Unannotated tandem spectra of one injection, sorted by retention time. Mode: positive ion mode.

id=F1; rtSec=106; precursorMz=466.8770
[289.1336,631]
[292.9060,688]
[316.8654,573]
[334.8672,761]
[352.8776,606]
[370.8929,999]
[371.8880,614]
[395.8595,557]
[398.9978,639]
[417.8395,917]

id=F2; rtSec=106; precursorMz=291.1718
[115.9726,363]
[129.1056,999]
[155.1336,460]
[227.0927,414]
[234.9420,431]
[238.1498,375]
[244.9488,454]
[248.9388,420]
[262.8433,352]
[268.1419,352]

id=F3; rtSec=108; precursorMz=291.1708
[101.9510,601]
[130.0948,770]
[134.9437,914]
[175.9397,643]
[197.9391,787]
[217.9289,601]
[224.8997,957]
[233.8999,999]
[238.8813,601]
[269.9202,931]

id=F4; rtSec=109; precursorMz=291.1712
[129.0993,999]
[143.1171,715]
[165.1397,327]
[227.9242,306]
[230.9327,370]
[235.1282,327]
[238.9244,310]
[250.8894,327]
[252.9185,297]
[269.9241,331]

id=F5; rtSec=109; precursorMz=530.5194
[271.9257,999]
[298.0197,624]
[377.1779,624]
[399.0256,682]
[433.7479,624]
[451.5025,691]
[452.5154,633]
[455.0930,524]
[470.8551,616]
[480.4830,566]

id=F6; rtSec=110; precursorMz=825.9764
[203.0566,347]
[364.2119,220]
[538.0354,212]
[544.0812,254]
[578.7453,220]
[643.5878,203]
[644.0524,216]
[706.0436,237]
[763.9086,220]
[825.9774,999]

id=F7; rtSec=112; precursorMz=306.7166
[134.9468,679]
[174.0441,417]
[193.9488,379]
[215.1429,630]
[220.1143,369]
[253.1667,999]
[255.0423,379]
[269.9254,363]
[272.9045,369]
[282.9137,556]

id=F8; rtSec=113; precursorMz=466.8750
[291.9084,390]
[301.8419,429]
[316.8543,521]
[332.8669,390]
[334.8605,999]
[336.2614,380]
[342.3762,429]
[352.8759,507]
[370.8797,804]
[418.8408,395]

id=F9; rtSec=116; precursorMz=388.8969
[124.0780,272]
[129.1025,357]
[149.0235,999]
[183.0531,272]
[223.9248,246]
[263.9169,252]
[290.9027,444]
[294.9128,293]
[312.9135,310]
[352.8799,326]

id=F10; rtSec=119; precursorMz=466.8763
[263.1273,365]
[292.9108,495]
[316.8593,480]
[350.4175,380]
[350.8759,350]
[352.8773,944]
[368.8832,544]
[370.8832,999]
[375.8650,350]
[388.8965,455]

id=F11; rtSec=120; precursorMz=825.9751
[365.2305,428]
[474.9015,376]
[503.1084,518]
[616.7612,473]
[644.0207,856]
[666.3950,353]
[686.4567,526]
[732.7425,346]
[753.5370,406]
[825.9719,999]

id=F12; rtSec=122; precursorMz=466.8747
[274.8925,483]
[292.9097,446]
[310.9078,591]
[316.8543,414]
[334.8686,451]
[352.8764,628]
[353.8870,510]
[354.8895,376]
[370.8915,999]
[388.8872,478]

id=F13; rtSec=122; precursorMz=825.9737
[163.0568,245]
[343.9947,279]
[362.7169,303]
[363.8739,298]
[644.0189,303]
[681.7407,303]
[715.2110,255]
[782.5635,293]
[823.0414,245]
[825.9779,999]

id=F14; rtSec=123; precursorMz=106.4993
[75.3455,999]

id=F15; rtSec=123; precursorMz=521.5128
[95.0119,464]
[366.9326,514]
[406.0611,605]
[410.1378,478]
[427.9933,500]
[442.4868,999]
[451.4933,872]
[452.8345,464]
[480.4813,500]
[507.5000,767]

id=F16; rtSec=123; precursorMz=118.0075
[101.9550,999]

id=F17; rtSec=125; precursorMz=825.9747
[202.0838,275]
[203.0543,852]
[205.0882,382]
[337.0757,490]
[540.4062,490]
[668.6573,315]
[700.7654,362]
[730.8904,335]
[731.9023,268]
[825.9813,999]

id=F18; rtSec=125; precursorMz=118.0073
[98.5635,203]
[103.0552,666]
[106.9687,999]

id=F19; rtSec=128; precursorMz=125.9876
[91.2972,619]
[100.4874,50]
[116.9320,999]
[120.9413,487]

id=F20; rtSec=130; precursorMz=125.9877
[88.9826,477]
[110.9719,477]
[115.9662,220]
[116.9315,999]
[120.9435,486]
[121.9392,522]

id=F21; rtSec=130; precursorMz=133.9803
[97.9587,721]
[97.9933,402]
[98.9571,278]
[108.9621,259]
[110.9782,278]
[115.9713,490]
[116.9320,999]
[124.9740,310]
[125.9695,314]
[133.9816,592]

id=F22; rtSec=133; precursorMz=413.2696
[110.0722,708]
[292.9086,645]
[294.8296,541]
[301.1439,631]
[303.8438,569]
[316.8566,638]
[320.9042,700]
[350.8846,708]
[352.8755,825]
[368.8858,999]

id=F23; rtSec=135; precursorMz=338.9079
[215.9678,619]
[251.0439,627]
[252.9141,636]
[278.9100,859]
[283.0543,644]
[290.9051,685]
[297.9235,883]
[299.9101,644]
[311.1925,999]
[318.8869,685]

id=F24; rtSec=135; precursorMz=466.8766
[247.9256,308]
[268.1549,304]
[307.0611,271]
[333.8280,284]
[340.1531,288]
[352.8799,723]
[354.8723,341]
[370.8830,999]
[371.8887,325]
[372.8874,271]

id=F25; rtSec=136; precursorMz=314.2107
[134.9933,459]
[223.0739,448]
[258.8949,879]
[263.9124,471]
[276.9169,539]
[278.9056,999]
[278.9608,419]
[294.9217,574]
[295.9178,511]
[296.9220,603]

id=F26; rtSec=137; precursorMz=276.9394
[101.9482,455]
[133.0878,455]
[134.9449,717]
[152.9563,570]
[160.9908,525]
[168.9180,461]
[180.9455,468]
[225.9126,506]
[234.9508,999]
[239.9437,461]

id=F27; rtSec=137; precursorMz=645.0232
[344.1146,869]
[416.1367,912]
[420.6675,999]
[421.8521,941]
[426.0933,941]
[431.8599,869]
[492.9778,970]
[502.2116,912]
[527.0956,869]
[587.5931,912]

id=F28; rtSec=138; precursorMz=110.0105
[97.9913,999]
[107.0634,814]

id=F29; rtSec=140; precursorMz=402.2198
[113.0751,999]
[197.1364,576]
[273.0262,838]
[281.8903,576]
[312.8819,677]
[334.1080,584]
[338.9088,559]
[340.4052,660]
[350.1865,610]
[366.8817,618]

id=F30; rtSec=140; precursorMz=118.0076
[97.9559,792]
[115.9748,999]
[116.0326,298]

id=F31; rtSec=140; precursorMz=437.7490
[127.0902,710]
[130.0880,651]
[155.0824,644]
[186.0758,525]
[283.1748,518]
[312.1879,999]
[325.1402,555]
[330.1510,540]
[356.8433,533]
[359.0573,651]

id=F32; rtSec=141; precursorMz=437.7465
[127.0885,999]
[312.1754,383]
[323.2088,473]
[336.8711,452]
[346.8983,388]
[360.3897,383]
[372.2584,377]
[387.2040,457]
[397.0732,494]
[417.8191,388]

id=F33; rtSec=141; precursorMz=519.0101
[316.1245,344]
[336.8857,402]
[345.6799,439]
[403.8824,402]
[404.4981,354]
[425.8222,354]
[442.4896,999]
[451.5012,423]
[452.0015,349]
[507.4949,624]

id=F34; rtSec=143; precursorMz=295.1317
[119.0484,664]
[120.0807,999]
[137.0789,627]
[165.0578,664]
[226.9248,439]
[230.9287,457]
[260.9189,609]
[261.9315,463]
[270.9060,432]
[278.9128,457]

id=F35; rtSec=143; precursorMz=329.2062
[127.0865,390]
[136.0892,429]
[189.0959,474]
[217.1217,570]
[219.1307,412]
[229.1557,999]
[230.9327,626]
[268.9037,677]
[276.8954,406]
[302.6724,395]

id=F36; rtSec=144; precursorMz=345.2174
[136.0765,668]
[167.1226,449]
[187.1461,999]
[190.0550,473]
[228.9379,449]
[230.9296,686]
[242.9061,449]
[269.1204,449]
[269.9275,497]
[286.9145,561]

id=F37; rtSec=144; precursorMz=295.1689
[120.0813,999]
[120.0988,188]
[136.0773,744]
[155.0161,205]
[158.0580,310]
[166.1463,224]
[186.0948,216]
[237.8735,288]
[242.9154,185]
[254.2451,221]

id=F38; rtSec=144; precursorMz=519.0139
[395.4518,510]
[400.2629,755]
[430.8802,496]
[435.8726,510]
[451.4972,999]
[489.5019,525]
[498.4955,826]
[505.2176,510]
[508.4749,481]
[517.2228,489]

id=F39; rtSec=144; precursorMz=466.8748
[241.0393,999]
[274.8960,761]
[293.7712,606]
[334.8690,761]
[357.8628,639]
[368.8880,991]
[370.8849,991]
[371.8745,794]
[388.9030,688]
[446.8572,606]

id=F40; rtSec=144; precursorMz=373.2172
[142.0857,839]
[156.0793,486]
[187.1102,999]
[253.0724,519]
[268.9638,473]
[294.8741,513]
[320.8054,473]
[323.8925,506]
[354.8862,706]
[355.8825,959]

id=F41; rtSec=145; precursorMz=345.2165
[101.0707,550]
[152.0594,409]
[183.1177,596]
[187.1460,999]
[227.1137,394]
[228.1366,565]
[248.1588,500]
[258.9377,545]
[290.8960,383]
[299.1304,484]

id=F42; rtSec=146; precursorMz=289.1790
[110.0701,551]
[120.0815,777]
[129.1042,999]
[191.0853,287]
[204.0862,318]
[214.9236,479]
[216.1349,444]
[230.9357,375]
[244.9413,368]
[265.9207,287]

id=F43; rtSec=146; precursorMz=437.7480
[127.0872,999]
[155.0831,723]
[220.0907,141]
[244.1309,198]
[283.1797,233]
[312.1862,200]
[345.8893,145]
[360.7078,219]
[380.2354,169]
[381.2414,147]

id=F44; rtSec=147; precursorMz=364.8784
[110.0679,343]
[129.1049,612]
[130.0871,467]
[159.1150,678]
[186.1229,396]
[199.1068,713]
[226.1569,400]
[227.1047,585]
[244.1672,999]
[320.9074,400]

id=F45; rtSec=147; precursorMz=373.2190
[110.0777,474]
[120.0783,582]
[127.0886,645]
[129.1049,742]
[173.1328,457]
[187.1129,999]
[199.1140,497]
[207.1367,491]
[270.1433,462]
[336.8829,577]

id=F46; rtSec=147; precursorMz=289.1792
[120.0823,999]
[129.1023,612]
[156.0785,282]
[221.9250,261]
[227.1437,315]
[249.9194,275]
[250.9430,271]
[272.9276,275]
[276.0699,261]
[287.1067,261]

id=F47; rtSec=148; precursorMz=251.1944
[129.1036,999]
[130.1037,214]
[167.9159,157]
[177.9463,159]
[181.1142,339]
[197.1668,226]
[198.9297,258]
[216.9440,274]
[234.9505,365]
[238.9182,202]

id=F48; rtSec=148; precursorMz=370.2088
[129.1030,691]
[159.0738,622]
[159.1265,561]
[180.9482,609]
[199.1140,554]
[209.0948,746]
[270.9288,581]
[289.0524,787]
[341.6732,787]
[354.8900,999]

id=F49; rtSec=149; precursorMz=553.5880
[187.0702,999]
[391.2088,531]
[417.4897,411]
[431.8268,428]
[433.6774,674]
[446.8812,485]
[500.6607,428]
[505.2213,445]
[519.0195,582]
[550.7863,422]

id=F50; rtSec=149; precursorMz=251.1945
[129.1035,999]
[130.0857,168]
[147.1147,107]
[191.9406,115]
[197.1661,117]
[198.1662,88]
[198.9360,140]
[211.1604,140]
[234.9469,251]
[243.1724,141]

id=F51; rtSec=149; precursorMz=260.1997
[101.9482,350]
[120.0827,354]
[133.9808,481]
[142.9856,532]
[194.9134,299]
[200.9244,390]
[212.9195,306]
[218.9333,583]
[234.9520,314]
[236.9474,999]

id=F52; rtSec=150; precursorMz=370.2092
[129.1044,999]
[199.1086,675]
[226.1574,511]
[227.0977,377]
[244.1684,595]
[256.1304,440]
[295.1065,346]
[295.8865,342]
[297.6796,360]
[341.2395,360]

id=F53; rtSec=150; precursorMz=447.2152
[115.0546,393]
[118.0933,378]
[129.1044,813]
[133.0671,388]
[141.0666,419]
[178.0791,399]
[183.1096,399]
[215.1451,487]
[217.0865,999]
[245.0739,440]

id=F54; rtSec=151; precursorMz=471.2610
[129.0672,159]
[129.1041,180]
[186.0887,669]
[206.7989,149]
[212.1042,285]
[215.1423,999]
[216.1422,303]
[230.1319,172]
[257.1318,202]
[284.1804,140]

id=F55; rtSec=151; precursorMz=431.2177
[102.0568,328]
[130.0866,361]
[141.1047,444]
[147.0804,371]
[173.0966,462]
[201.0906,393]
[201.1253,891]
[203.1056,999]
[270.1204,350]
[296.1276,397]

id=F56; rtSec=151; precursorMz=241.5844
[118.0306,591]
[120.0812,999]
[137.0404,591]
[157.0446,583]
[162.9238,575]
[179.0924,741]
[192.0797,599]
[200.0858,633]
[209.0977,583]
[237.1313,591]

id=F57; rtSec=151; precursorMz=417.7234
[110.0721,739]
[120.0659,876]
[129.1043,840]
[200.1449,637]
[213.0850,775]
[227.1497,666]
[231.1006,999]
[287.1371,883]
[320.9052,767]
[340.1042,652]

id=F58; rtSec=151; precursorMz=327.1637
[91.0568,272]
[102.0549,236]
[129.1031,913]
[136.0770,999]
[187.1086,306]
[222.1326,258]
[229.1575,344]
[250.9020,258]
[258.1465,419]
[321.1727,301]

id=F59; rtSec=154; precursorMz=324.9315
[114.0602,643]
[129.1033,972]
[136.0771,561]
[147.1142,999]
[152.0570,716]
[169.1354,442]
[175.0742,511]
[209.1433,502]
[251.1006,429]
[285.2853,456]

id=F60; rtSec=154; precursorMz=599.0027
[296.1330,999]
[414.3401,739]
[427.2443,689]
[433.1471,689]
[531.1149,659]
[556.6589,759]
[576.2966,699]
[596.2990,680]
[597.2275,729]
[597.2791,769]

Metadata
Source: Homo sapiens
Instrument: maXis
This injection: extract: ethyl acetate then methanol; material: sputum; clinical group: cystic fibrosis; method: Bruker maXis qTOF, positive mode, LC-MS/MS
Project: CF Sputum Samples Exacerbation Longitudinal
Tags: cystic fibrosis, sputum
